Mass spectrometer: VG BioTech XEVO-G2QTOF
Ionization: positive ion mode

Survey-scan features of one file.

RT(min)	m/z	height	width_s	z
1.44	84.043	8.5e1	5	-
3.08	145.025	1.9e2	4	-
3.09	163.038	2.8e3	3	-
3.21	117.034	3.6e2	3	-
3.34	223.110	7.3e1	3	-
3.36	404.185	1.8e2	4	-
3.36	291.174	4.2e1	4	-
3.37	606.273	2.5e3	3	1
3.37	624.285	2.2e3	3	-
3.37	149.094	6.5e1	5	-
3.37	167.073	5.0e1	5	-
3.37	266.157	4.1e1	7	-
3.38	263.144	1.3e2	4	-
3.38	167.064	5.6e1	3	-
3.39	589.260	1.5e2	4	-
3.39	139.075	1.1e2	4	-
3.58	420.180	1.8e2	4	-
3.59	139.079	2.7e1	3	-
3.60	623.278	2.2e2	2	-
3.90	303.049	5.1e3	4	-
3.90	305.051	6.9e1	5	-
3.91	465.098	3.3e2	3	-
3.91	145.049	1.4e2	5	-
4.20	287.055	3.5e3	5	1
4.61	590.279	5.1e3	6	-
4.61	169.085	5.4e2	5	-
4.61	171.078	4.2e2	7	-
4.61	265.161	4.0e2	6	-
4.61	125.094	1.1e2	5	-
4.62	283.171	6.7e2	5	-
4.62	415.221	1.1e2	3	-
4.62	122.033	3.0e1	7	-
4.71	157.102	2.4e1	10	-
4.99	109.101	9.0e1	10	-
5.24	122.028	4.8e2	5	-
5.33	283.170	8.7e2	5	-
5.33	486.260	4.5e2	5	-
5.33	265.157	2.5e2	5	-
5.51	1202.470	1.3e3	4	1
5.51	169.085	1.3e3	8	1
